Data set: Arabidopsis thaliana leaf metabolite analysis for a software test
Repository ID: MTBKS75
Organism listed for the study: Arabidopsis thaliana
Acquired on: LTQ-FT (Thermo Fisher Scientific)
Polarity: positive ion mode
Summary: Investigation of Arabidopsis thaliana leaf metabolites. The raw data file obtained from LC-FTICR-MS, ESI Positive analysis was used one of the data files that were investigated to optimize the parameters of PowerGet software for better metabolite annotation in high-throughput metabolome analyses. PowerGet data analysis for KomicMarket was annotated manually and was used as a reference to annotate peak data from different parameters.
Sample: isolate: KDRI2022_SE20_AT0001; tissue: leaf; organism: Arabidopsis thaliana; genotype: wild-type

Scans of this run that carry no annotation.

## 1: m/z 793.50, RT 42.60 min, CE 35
341.30 -- 19.3 | 395.05 -- 19.9 | 469.18 -- 26.3 | 486.26 -- 13.3 | 500.18 -- 24.9 | 543.17 -- 31.7 | 595.42 -- 26.4 | 614.37 -- 8.8 | 637.43 -- 24.4 | 645.29 -- 14.4 | 647.72 -- 22.9 | 663.53 -- 30.3 | 673.47 -- 21.1 | 677.31 -- 54.5 | 681.45 -- 4.6 | 736.36 -- 14.9 | 765.45 -- 16.3 | 775.28 -- 100.0 | 776.35 -- 23.2

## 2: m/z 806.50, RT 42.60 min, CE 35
275.24 -- 25.3 | 293.39 -- 11.1 | 349.01 -- 5.8 | 407.74 -- 14.0 | 484.22 -- 17.7 | 514.35 -- 100.0 | 532.32 -- 91.7 | 623.49 -- 28.8 | 737.36 -- 5.9

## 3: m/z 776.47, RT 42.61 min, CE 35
276.08 -- 22.0 | 284.45 -- 27.1 | 306.18 -- 4.5 | 355.15 -- 6.5 | 438.34 -- 4.5 | 464.90 -- 20.0 | 466.24 -- 24.6 | 473.44 -- 4.1 | 474.12 -- 11.4 | 481.22 -- 47.5 | 483.07 -- 22.6 | 484.39 -- 7.7 | 497.45 -- 17.2 | 518.33 -- 6.8 | 519.46 -- 34.8 | 536.34 -- 8.5 | 537.28 -- 5.6 | 551.93 -- 9.7 | 552.54 -- 15.8 | 595.89 -- 50.1 | 596.55 -- 13.3 | 613.43 -- 53.2 | 614.42 -- 100.0 | 632.41 -- 13.4 | 692.67 -- 6.8 | 704.31 -- 41.0 | 722.35 -- 18.2 | 731.43 -- 15.5 | 744.64 -- 10.9 | 748.30 -- 15.1 | 758.63 -- 17.3

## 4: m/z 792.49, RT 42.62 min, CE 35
424.18 -- 69.8 | 440.16 -- 100.0 | 466.38 -- 49.8 | 496.19 -- 28.4 | 501.39 -- 76.0 | 520.28 -- 21.9 | 534.49 -- 59.7 | 566.55 -- 71.3 | 673.56 -- 13.8 | 719.49 -- 27.4 | 774.48 -- 18.7

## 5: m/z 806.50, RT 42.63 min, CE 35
275.24 -- 9.9 | 293.52 -- 8.0 | 513.70 -- 5.2 | 514.35 -- 100.0 | 532.33 -- 77.4 | 623.07 -- 14.4 | 623.69 -- 15.1 | 710.86 -- 6.0

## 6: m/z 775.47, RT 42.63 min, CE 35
217.09 -- 8.3 | 247.03 -- 8.8 | 293.26 -- 25.1 | 331.35 -- 4.2 | 349.34 -- 21.3 | 373.25 -- 10.6 | 381.47 -- 14.6 | 387.47 -- 25.5 | 455.20 -- 6.1 | 465.17 -- 11.5 | 472.38 -- 7.4 | 481.05 -- 4.0 | 493.11 -- 11.2 | 497.31 -- 38.5 | 518.61 -- 25.2 | 519.36 -- 36.6 | 533.35 -- 9.4 | 547.12 -- 4.3 | 573.38 -- 7.5 | 595.45 -- 39.6 | 613.21 -- 100.0 | 690.03 -- 8.3 | 697.58 -- 10.8 | 731.49 -- 4.4 | 739.33 -- 8.6 | 757.21 -- 17.6

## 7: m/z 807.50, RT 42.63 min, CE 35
275.15 -- 6.5 | 276.14 -- 6.6 | 293.33 -- 14.2 | 514.16 -- 100.0 | 515.44 -- 30.7 | 532.27 -- 79.2 | 533.24 -- 14.9 | 605.46 -- 4.5 | 623.37 -- 30.5 | 624.44 -- 37.6 | 665.58 -- 6.6 | 748.16 -- 4.1

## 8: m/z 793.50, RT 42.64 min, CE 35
325.18 -- 30.2 | 331.50 -- 21.0 | 351.52 -- 20.4 | 457.48 -- 19.2 | 477.05 -- 9.1 | 543.61 -- 9.0 | 565.50 -- 37.8 | 573.52 -- 88.3 | 614.26 -- 9.7 | 621.56 -- 36.1 | 637.43 -- 7.2 | 677.63 -- 8.3 | 681.44 -- 28.6 | 695.42 -- 27.1 | 737.82 -- 22.1 | 757.58 -- 23.9 | 775.30 -- 100.0

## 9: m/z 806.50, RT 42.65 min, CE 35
257.35 -- 15.5 | 275.19 -- 9.5 | 293.20 -- 10.3 | 331.47 -- 13.6 | 455.08 -- 8.3 | 514.29 -- 100.0 | 522.34 -- 7.8 | 532.35 -- 60.8 | 595.50 -- 11.9 | 623.31 -- 69.8 | 637.35 -- 9.6 | 644.26 -- 4.6

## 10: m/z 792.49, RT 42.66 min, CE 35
348.20 -- 53.3 | 350.33 -- 28.9 | 416.82 -- 15.4 | 467.99 -- 43.6 | 474.06 -- 21.0 | 548.98 -- 41.9 | 575.09 -- 19.8 | 583.22 -- 39.7 | 619.97 -- 56.2 | 621.67 -- 22.2 | 630.59 -- 53.5 | 706.42 -- 33.1 | 719.55 -- 29.1 | 722.51 -- 100.0 | 760.62 -- 51.9

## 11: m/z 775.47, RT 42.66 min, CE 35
241.39 -- 6.6 | 321.04 -- 4.1 | 339.32 -- 8.4 | 349.39 -- 6.1 | 367.27 -- 10.5 | 374.34 -- 5.3 | 388.40 -- 12.3 | 390.77 -- 4.9 | 407.47 -- 6.5 | 411.34 -- 5.9 | 465.18 -- 12.3 | 479.07 -- 6.8 | 483.26 -- 22.6 | 497.44 -- 23.1 | 501.15 -- 4.6 | 518.45 -- 7.9 | 519.17 -- 45.7 | 533.37 -- 22.6 | 534.17 -- 8.5 | 551.28 -- 21.3 | 576.86 -- 5.0 | 595.38 -- 40.1 | 611.89 -- 4.9 | 613.41 -- 100.0 | 647.14 -- 5.1 | 663.62 -- 4.9 | 675.53 -- 7.3 | 731.61 -- 6.0 | 752.30 -- 13.7 | 755.98 -- 4.1 | 757.31 -- 34.9 | 757.96 -- 14.5

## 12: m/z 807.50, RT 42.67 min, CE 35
257.38 -- 6.5 | 275.36 -- 26.0 | 293.06 -- 9.8 | 294.20 -- 4.9 | 313.11 -- 5.2 | 349.30 -- 4.1 | 514.23 -- 100.0 | 515.32 -- 28.4 | 530.66 -- 4.8 | 532.25 -- 86.0 | 533.30 -- 13.5 | 623.36 -- 78.4 | 624.40 -- 11.4 | 789.59 -- 4.0

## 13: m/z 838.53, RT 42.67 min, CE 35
321.26 -- 21.1 | 349.02 -- 11.0 | 373.43 -- 5.6 | 399.24 -- 39.1 | 508.34 -- 11.3 | 529.08 -- 37.2 | 545.10 -- 31.2 | 546.27 -- 23.1 | 547.22 -- 11.8 | 573.55 -- 5.6 | 585.00 -- 10.4 | 607.50 -- 12.2 | 612.78 -- 11.2 | 614.19 -- 100.0 | 627.62 -- 9.8 | 638.32 -- 32.2 | 641.02 -- 21.5 | 659.11 -- 5.5 | 676.24 -- 8.9 | 699.36 -- 16.7 | 765.03 -- 6.5 | 770.31 -- 23.0 | 778.44 -- 35.2 | 806.08 -- 7.9 | 820.16 -- 20.6

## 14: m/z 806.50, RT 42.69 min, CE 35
275.18 -- 14.5 | 350.40 -- 5.7 | 458.18 -- 5.4 | 514.32 -- 100.0 | 532.31 -- 54.5 | 623.27 -- 46.8

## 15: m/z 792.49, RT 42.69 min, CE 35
448.32 -- 19.9 | 467.43 -- 58.2 | 471.16 -- 34.3 | 476.44 -- 45.0 | 508.38 -- 17.3 | 515.19 -- 75.9 | 568.17 -- 31.5 | 570.75 -- 13.6 | 591.22 -- 38.5 | 593.37 -- 20.0 | 616.26 -- 8.8 | 623.56 -- 59.3 | 657.86 -- 55.3 | 664.54 -- 31.2 | 673.16 -- 52.9 | 742.32 -- 100.0 | 774.61 -- 71.5 | 775.51 -- 39.7

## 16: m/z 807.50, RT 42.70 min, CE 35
275.25 -- 27.9 | 293.22 -- 12.8 | 323.30 -- 5.5 | 457.73 -- 8.7 | 514.36 -- 100.0 | 515.40 -- 34.5 | 532.35 -- 93.9 | 533.30 -- 9.4 | 599.60 -- 6.4 | 623.47 -- 73.2 | 624.47 -- 30.4 | 721.53 -- 7.1 | 733.11 -- 18.0

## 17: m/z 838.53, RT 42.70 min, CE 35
311.47 -- 21.6 | 355.25 -- 11.0 | 378.81 -- 30.3 | 399.80 -- 14.0 | 465.18 -- 26.8 | 498.23 -- 30.0 | 500.27 -- 10.0 | 512.21 -- 10.9 | 515.60 -- 11.8 | 534.16 -- 22.8 | 541.43 -- 16.3 | 545.05 -- 62.3 | 545.74 -- 33.3 | 546.62 -- 47.0 | 547.35 -- 32.8 | 553.33 -- 74.2 | 558.19 -- 48.9 | 574.17 -- 66.8 | 594.86 -- 33.3 | 614.02 -- 100.0 | 615.08 -- 15.4 | 631.65 -- 43.2 | 657.27 -- 36.7 | 676.09 -- 18.5 | 677.62 -- 25.8 | 749.64 -- 32.4 | 762.33 -- 15.2 | 770.28 -- 39.8 | 778.60 -- 8.5 | 795.58 -- 15.4 | 806.66 -- 10.0 | 820.37 -- 50.6

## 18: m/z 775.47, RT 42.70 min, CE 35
275.39 -- 11.9 | 293.31 -- 7.2 | 321.32 -- 7.3 | 339.24 -- 10.5 | 349.32 -- 16.0 | 388.01 -- 10.6 | 407.40 -- 8.2 | 438.99 -- 11.9 | 452.23 -- 6.5 | 465.14 -- 30.8 | 476.97 -- 6.0 | 483.25 -- 13.3 | 497.39 -- 15.0 | 518.84 -- 30.0 | 519.48 -- 61.5 | 533.15 -- 7.6 | 534.39 -- 6.3 | 535.04 -- 13.4 | 551.20 -- 15.3 | 564.38 -- 6.4 | 565.25 -- 7.0 | 595.43 -- 10.9 | 597.24 -- 9.2 | 603.19 -- 12.4 | 607.72 -- 6.6 | 613.29 -- 100.0 | 661.54 -- 7.7 | 670.21 -- 9.9 | 672.28 -- 11.5 | 673.20 -- 6.6 | 683.42 -- 7.4 | 719.16 -- 6.0 | 721.18 -- 6.5 | 731.88 -- 6.9 | 739.65 -- 7.5 | 757.23 -- 30.6

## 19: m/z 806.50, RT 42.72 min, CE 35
275.32 -- 28.8 | 514.27 -- 100.0 | 516.30 -- 16.8 | 532.36 -- 87.4 | 541.23 -- 4.7 | 623.41 -- 34.3 | 695.48 -- 5.2 | 788.28 -- 14.3

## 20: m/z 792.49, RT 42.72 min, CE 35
233.39 -- 19.9 | 247.24 -- 27.2 | 331.58 -- 24.9 | 363.31 -- 20.1 | 366.83 -- 29.6 | 375.41 -- 42.4 | 381.23 -- 100.0 | 501.24 -- 44.1 | 513.62 -- 40.4 | 515.04 -- 93.0 | 564.82 -- 74.1 | 581.20 -- 30.8 | 595.59 -- 34.7 | 630.61 -- 55.6 | 634.23 -- 55.9 | 643.70 -- 42.1 | 646.36 -- 42.1 | 654.25 -- 24.8 | 669.32 -- 15.1 | 722.26 -- 35.9 | 740.30 -- 10.3 | 774.07 -- 77.3 | 776.66 -- 66.3

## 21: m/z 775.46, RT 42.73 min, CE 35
265.38 -- 13.4 | 275.45 -- 10.9 | 331.18 -- 8.1 | 331.85 -- 6.0 | 339.40 -- 4.6 | 341.01 -- 6.6 | 349.23 -- 35.1 | 374.38 -- 9.7 | 380.34 -- 5.4 | 387.07 -- 21.8 | 403.35 -- 4.6 | 407.64 -- 14.5 | 449.23 -- 5.1 | 454.12 -- 19.4 | 457.06 -- 8.2 | 465.14 -- 18.4 | 471.58 -- 4.9 | 481.15 -- 25.6 | 496.98 -- 19.4 | 511.39 -- 4.6 | 519.19 -- 91.1 | 533.18 -- 5.8 | 534.13 -- 9.5 | 551.23 -- 7.1 | 577.55 -- 7.1 | 595.32 -- 55.1 | 613.19 -- 100.0 | 629.27 -- 7.5 | 633.91 -- 15.5 | 635.27 -- 8.6 | 637.21 -- 5.2 | 659.24 -- 9.6 | 689.31 -- 13.5 | 701.99 -- 8.1 | 717.32 -- 8.9 | 757.42 -- 24.4

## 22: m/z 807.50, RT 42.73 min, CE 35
275.14 -- 7.7 | 293.17 -- 27.5 | 331.54 -- 4.4 | 505.99 -- 7.0 | 514.32 -- 100.0 | 515.27 -- 18.9 | 532.26 -- 68.7 | 533.28 -- 8.3 | 623.39 -- 43.4 | 624.31 -- 8.4 | 788.62 -- 9.6

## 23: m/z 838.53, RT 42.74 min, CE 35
263.34 -- 17.7 | 264.04 -- 19.4 | 347.25 -- 23.0 | 355.52 -- 27.9 | 356.13 -- 14.3 | 385.03 -- 33.2 | 417.50 -- 16.4 | 446.02 -- 16.7 | 463.37 -- 34.5 | 506.09 -- 20.3 | 515.46 -- 15.6 | 526.17 -- 33.8 | 533.22 -- 21.3 | 545.03 -- 15.0 | 546.16 -- 61.5 | 553.43 -- 16.3 | 558.23 -- 39.6 | 574.39 -- 64.8 | 575.33 -- 17.1 | 613.37 -- 100.0 | 614.40 -- 67.2 | 635.55 -- 20.8 | 657.20 -- 64.5 | 658.50 -- 15.7 | 677.52 -- 14.9 | 682.53 -- 18.2 | 708.53 -- 27.6 | 726.40 -- 41.6 | 734.08 -- 14.5 | 752.26 -- 17.7 | 774.03 -- 14.8 | 775.09 -- 17.1 | 778.70 -- 51.7 | 781.06 -- 21.2 | 807.87 -- 17.5 | 820.56 -- 89.3

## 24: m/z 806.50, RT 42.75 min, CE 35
275.15 -- 7.2 | 293.38 -- 18.5 | 312.98 -- 5.2 | 327.42 -- 5.5 | 345.30 -- 11.8 | 349.26 -- 17.3 | 407.16 -- 10.0 | 407.82 -- 30.0 | 514.28 -- 100.0 | 525.76 -- 4.4 | 532.38 -- 43.6 | 567.18 -- 5.6 | 598.45 -- 7.9 | 623.32 -- 42.2 | 681.44 -- 5.4 | 787.73 -- 4.9 | 788.36 -- 10.8

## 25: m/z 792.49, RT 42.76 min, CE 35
251.22 -- 6.9 | 333.41 -- 14.1 | 388.21 -- 7.9 | 418.89 -- 50.3 | 423.91 -- 98.9 | 459.46 -- 44.5 | 475.46 -- 11.6 | 482.00 -- 29.2 | 491.88 -- 25.8 | 510.16 -- 14.6 | 514.33 -- 13.9 | 537.32 -- 88.2 | 551.40 -- 28.5 | 564.22 -- 37.3 | 566.42 -- 22.3 | 568.40 -- 32.4 | 578.38 -- 21.1 | 639.29 -- 85.6 | 646.46 -- 7.9 | 656.45 -- 26.8 | 664.05 -- 44.5 | 694.60 -- 20.1 | 724.46 -- 27.7 | 732.06 -- 40.9 | 748.38 -- 100.0 | 774.46 -- 75.0 | 775.85 -- 15.4 | 781.40 -- 13.5

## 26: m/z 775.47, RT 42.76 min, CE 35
229.06 -- 8.4 | 241.19 -- 5.0 | 255.14 -- 5.4 | 275.12 -- 6.1 | 293.24 -- 9.5 | 321.23 -- 6.9 | 322.32 -- 4.1 | 331.38 -- 16.9 | 349.39 -- 12.9 | 387.39 -- 25.8 | 405.34 -- 5.2 | 407.08 -- 14.3 | 454.47 -- 10.2 | 465.18 -- 18.7 | 472.36 -- 5.9 | 481.28 -- 6.8 | 482.34 -- 4.1 | 483.33 -- 8.8 | 485.28 -- 4.5 | 491.44 -- 4.2 | 497.33 -- 9.5 | 511.06 -- 4.8 | 519.32 -- 49.4 | 523.34 -- 4.1 | 533.71 -- 4.9 | 546.38 -- 8.9 | 548.80 -- 6.4 | 551.47 -- 11.2 | 595.39 -- 60.9 | 613.36 -- 100.0 | 654.91 -- 6.5 | 659.38 -- 4.4 | 675.56 -- 4.5 | 715.17 -- 5.6 | 731.48 -- 4.5 | 757.42 -- 16.3

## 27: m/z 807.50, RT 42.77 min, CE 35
275.17 -- 17.9 | 276.27 -- 9.4 | 293.41 -- 8.9 | 455.27 -- 6.1 | 514.26 -- 100.0 | 515.43 -- 28.0 | 532.25 -- 91.7 | 533.30 -- 29.8 | 623.39 -- 50.0 | 624.40 -- 15.3 | 637.32 -- 8.8

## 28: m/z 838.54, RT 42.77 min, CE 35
321.25 -- 12.1 | 327.11 -- 16.7 | 368.01 -- 34.0 | 432.78 -- 21.3 | 486.49 -- 20.9 | 488.76 -- 29.0 | 525.55 -- 16.0 | 532.11 -- 13.0 | 545.16 -- 57.4 | 546.04 -- 23.3 | 547.34 -- 43.8 | 567.33 -- 25.1 | 573.03 -- 12.7 | 581.33 -- 22.8 | 613.27 -- 100.0 | 614.31 -- 75.9 | 656.36 -- 12.8 | 676.26 -- 12.8 | 678.23 -- 24.4 | 690.35 -- 14.2 | 697.72 -- 16.2 | 699.94 -- 54.9 | 719.54 -- 41.1 | 726.61 -- 54.6 | 751.71 -- 22.6 | 752.46 -- 16.8 | 760.28 -- 32.3 | 762.66 -- 26.6 | 774.85 -- 51.5 | 791.65 -- 15.8 | 793.17 -- 15.3 | 805.91 -- 37.8 | 806.57 -- 14.2 | 807.30 -- 29.0 | 808.26 -- 13.9 | 820.49 -- 46.9

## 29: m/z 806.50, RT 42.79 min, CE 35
293.30 -- 6.0 | 301.19 -- 10.8 | 407.18 -- 14.3 | 455.29 -- 20.4 | 495.37 -- 10.1 | 506.38 -- 32.7 | 507.39 -- 19.6 | 508.37 -- 16.4 | 514.30 -- 100.0 | 523.38 -- 9.4 | 532.13 -- 48.2 | 539.72 -- 4.8 | 541.14 -- 14.3 | 548.54 -- 27.7 | 552.99 -- 12.0 | 595.30 -- 12.6 | 605.59 -- 31.3 | 613.73 -- 16.5 | 623.28 -- 47.3 | 635.28 -- 16.8 | 643.62 -- 5.1 | 775.48 -- 12.1 | 788.58 -- 13.8 | 791.06 -- 11.2

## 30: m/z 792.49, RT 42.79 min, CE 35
264.52 -- 18.4 | 349.48 -- 54.7 | 387.82 -- 39.0 | 452.24 -- 12.5 | 466.42 -- 52.5 | 468.10 -- 7.6 | 469.48 -- 10.2 | 485.27 -- 11.1 | 500.51 -- 39.6 | 501.47 -- 40.7 | 512.29 -- 27.1 | 514.98 -- 6.6 | 518.44 -- 17.4 | 572.30 -- 20.2 | 573.88 -- 36.0 | 596.20 -- 36.2 | 598.12 -- 60.9 | 609.68 -- 12.9 | 611.54 -- 14.6 | 615.22 -- 30.7 | 638.17 -- 6.6 | 648.39 -- 27.5 | 671.00 -- 24.4 | 673.21 -- 100.0 | 694.22 -- 9.3 | 710.05 -- 14.1 | 720.33 -- 46.5 | 757.39 -- 21.1 | 772.64 -- 23.1 | 773.76 -- 28.1 | 776.21 -- 7.5
